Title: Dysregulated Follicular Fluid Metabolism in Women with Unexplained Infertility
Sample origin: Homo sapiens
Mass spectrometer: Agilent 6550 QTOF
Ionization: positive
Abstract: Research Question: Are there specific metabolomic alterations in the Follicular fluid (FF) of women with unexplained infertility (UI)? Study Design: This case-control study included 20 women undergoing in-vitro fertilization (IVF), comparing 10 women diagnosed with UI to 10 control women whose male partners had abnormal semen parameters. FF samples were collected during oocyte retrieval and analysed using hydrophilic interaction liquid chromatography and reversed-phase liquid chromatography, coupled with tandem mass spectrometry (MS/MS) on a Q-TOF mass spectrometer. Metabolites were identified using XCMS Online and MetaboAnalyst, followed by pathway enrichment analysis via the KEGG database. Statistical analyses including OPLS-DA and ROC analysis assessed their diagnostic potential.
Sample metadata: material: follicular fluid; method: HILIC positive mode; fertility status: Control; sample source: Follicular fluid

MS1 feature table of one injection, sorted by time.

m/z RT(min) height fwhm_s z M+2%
247.1263 13.88 1.6e4 27 - -
341.0983 13.88 8.4e3 36 - -
130.0848 14.13 1.8e4 33 1 -
154.0481 14.13 9.9e3 161 - -
162.0739 14.20 2.8e4 23 1 -
144.0635 14.20 1.9e4 23 1 -
292.1002 14.43 1.8e5 26 1 3
310.1108 14.43 1.4e5 26 1 3
274.0899 14.43 2.5e4 26 - -
276.1167 14.57 3.0e5 25 1 2
147.0747 14.57 7.7e4 25 - -
219.0952 14.57 2.9e4 25 1 -
175.0695 14.62 1.6e4 26 - -
130.0486 14.72 2.6e5 35 1 1
148.0589 14.77 3.2e5 26 1 1
102.0535 14.77 4.4e4 35 1 -
438.1681 15.01 1.1e4 36 1 -
235.0886 15.06 1.1e4 23 1 -
205.0800 15.15 2.4e4 27 1 -
274.1004 15.21 1.4e4 27 - -
266.1206 15.30 1.8e4 31 1 -
278.0847 15.61 8.5e3 41 1 -
118.0854 15.99 8.2e4 480 1 -
235.0887 16.15 1.1e4 28 - -
308.0881 16.38 9.4e3 68 1 -
607.2602 16.52 1.0e5 21 - -
608.2665 16.52 1.0e5 21 - -
427.0914 16.52 6.0e4 34 1 11
175.0880 16.52 2.0e4 388 - -
274.2713 16.52 1.9e4 37 - -
609.2748 16.57 1.1e5 45 - -
449.0729 16.57 3.1e4 36 1 11
158.0614 16.57 2.6e4 384 - -
323.1725 16.57 2.2e4 50 1 -
637.4623 16.57 2.1e4 16 2 -
601.4357 16.57 1.5e4 16 - -
579.4213 16.57 1.4e4 16 - -
832.6276 16.57 1.3e4 16 - -
788.6024 16.57 1.2e4 16 - -
744.5756 16.57 1.1e4 16 - -
535.3965 16.57 1.0e4 20 - -
876.6534 16.57 1.0e4 16 - -
700.5500 16.57 1.0e4 16 - -
667.4728 16.57 9.0e3 16 - -
179.0828 16.57 8.5e3 29 - -
436.1864 16.57 8.4e3 16 - -
391.2804 16.66 6.9e4 16 1 -
338.3384 16.66 6.8e4 16 1 -
728.5819 16.66 5.0e4 16 - -
772.6081 16.66 4.8e4 16 - -
684.5562 16.66 4.7e4 16 - -
816.6342 16.66 4.7e4 16 1 -
860.6598 16.66 4.3e4 16 - -
413.2622 16.66 4.0e4 16 1 -
640.5300 16.66 4.0e4 16 - -
596.5043 16.66 3.6e4 12 - -
904.6856 16.66 3.4e4 16 - -
552.4783 16.66 3.1e4 12 - -
948.7115 16.66 2.6e4 16 - -
571.4242 16.66 2.4e4 16 2 -
593.4366 16.66 2.4e4 16 2 -
615.4500 16.66 2.3e4 16 2 -
549.4107 16.66 2.2e4 16 2 -
527.3980 16.66 2.2e4 16 2 -
149.0225 16.66 2.1e4 26 - -
508.4530 16.66 2.1e4 12 - -
992.7371 16.66 1.7e4 16 - -
505.3847 16.66 1.7e4 16 - -
659.4755 16.66 1.6e4 16 2 -
369.3802 16.66 1.6e4 33 1 -
681.4882 16.66 1.3e4 16 - -
703.5011 16.66 1.1e4 16 - -
471.0545 16.66 1.1e4 40 1 -
419.3122 16.71 2.2e5 18 1 -
460.3294 16.71 1.5e5 18 1 6
441.2937 16.71 1.0e5 18 1 -
488.3902 16.71 3.2e4 13 - -
116.1056 16.71 3.2e4 37 - -
459.3209 16.71 3.1e4 18 - -
493.3479 16.71 1.9e4 13 - -
458.3131 16.71 1.0e4 18 - -
447.3428 16.78 2.5e4 16 - -
327.2497 16.78 2.3e4 13 - -
469.3242 16.78 1.5e4 13 - -
516.4197 16.78 1.4e4 13 - -
536.3593 16.78 1.3e4 16 - -
531.4021 16.78 1.3e4 13 - -
537.5310 16.92 1.7e5 24 1 6
652.6290 16.92 1.5e4 24 1 -
415.1401 16.92 8.4e3 69 1 -
663.4479 16.99 4.3e4 21 1 11
778.5464 16.99 1.2e4 16 1 18
786.5933 16.99 9.4e3 19 1 -
565.5620 17.05 1.5e5 24 1 6
559.5119 17.05 2.7e4 48 1 -
262.9042 17.05 1.7e4 48 - -
680.6598 17.05 1.3e4 24 1 -
587.5431 17.13 3.5e4 36 1 8
382.8621 17.13 2.3e4 45 - -
647.4529 17.13 1.7e4 16 1 -
368.1812 17.13 1.5e4 412 1 -
814.6251 17.13 1.5e4 21 1 -
502.8195 17.13 9.0e3 37 - -
297.1449 17.19 5.4e4 412 1 -
593.5922 17.19 2.4e4 28 1 -
615.5736 17.19 9.7e3 24 1 -
142.9463 17.19 9.6e3 66 - -
405.2125 17.27 1.0e4 412 1 -
326.1712 17.27 9.7e3 48 - -
281.1475 17.27 8.3e3 52 - -
217.1681 17.32 4.2e5 32 1 -
257.1985 17.32 2.3e4 24 1 -
320.1604 17.32 2.2e4 417 1 -
352.1862 17.32 2.1e4 407 1 -
250.9853 17.32 1.4e4 64 - -
252.1596 17.32 9.9e3 529 - -
271.2140 17.32 9.7e3 27 1 -
160.1102 17.32 9.6e3 35 - -
391.1968 17.32 9.1e3 409 1 -
397.2076 17.32 9.1e3 298 - -
404.8435 17.32 8.3e3 36 - -
279.1343 17.40 4.7e4 481 1 -
350.1707 17.40 4.0e4 407 1 -
164.9279 17.40 3.5e4 51 - -
336.1556 17.40 2.6e4 412 - -
275.0950 17.40 2.5e4 24 - -
333.1056 17.40 2.0e4 146 1 -
240.1234 17.40 1.7e4 412 - -
265.1185 17.40 1.5e4 412 - -
334.1763 17.40 1.2e4 478 1 -
421.2074 17.40 1.1e4 407 1 -
249.0743 17.45 1.2e5 215 1 4
262.0692 17.45 2.4e4 271 1 -
364.1864 17.45 1.1e4 490 1 -
276.0887 17.45 9.4e3 235 1 -
901.7178 17.53 1.1e4 19 1 -
903.7321 17.58 1.5e4 16 1 -
896.7622 17.58 1.3e4 21 1 -
114.0898 17.67 4.9e4 36 1 -
455.1145 17.67 4.1e4 20 1 10
898.7772 17.67 2.7e4 21 1 -
900.7925 17.67 2.4e4 20 1 -
874.7778 17.67 1.8e4 20 1 -
822.7469 17.67 1.5e4 20 1 -
808.7310 17.67 1.1e4 20 1 -
872.7619 17.67 1.0e4 20 1 -
796.7308 17.67 1.0e4 20 1 -
820.7315 17.67 9.6e3 24 1 -
794.7159 17.67 8.8e3 24 1 -
469.1302 17.67 8.7e3 17 - -
610.2787 17.72 3.6e4 133 1 -
876.7936 17.72 2.6e4 21 1 -
850.7781 17.72 2.3e4 21 1 28
902.8084 17.72 2.1e4 21 1 -
848.7628 17.72 1.6e4 20 1 -
824.7618 17.72 1.1e4 25 1 -
361.0911 17.72 1.1e4 20 - -
454.1184 17.72 1.0e4 20 - -
836.7617 17.72 8.9e3 21 1 -
881.7477 17.72 8.5e3 21 1 29
810.7455 17.72 8.4e3 25 1 -
338.3383 17.81 2.1e4 250 - -
664.4517 17.86 1.5e4 256 - -
200.0923 17.86 1.4e4 71 - -
663.4483 18.08 3.1e4 246 - -
159.0455 18.13 3.5e4 209 1 4
177.0558 18.13 1.2e4 205 1 -
135.0090 18.13 1.0e4 214 - -
250.9856 22.06 1.3e5 26 - -
294.9491 22.06 1.0e5 26 - -
272.9669 22.06 7.6e4 26 - -
310.9225 22.06 2.8e4 20 - -
265.0008 22.06 1.4e4 20 - -
241.1459 22.13 5.2e4 30 1 6
357.1437 22.47 3.3e4 26 1 -
371.1592 22.47 2.7e4 30 1 6
373.1176 22.47 8.6e3 30 - -
343.1281 22.56 1.5e4 30 1 -
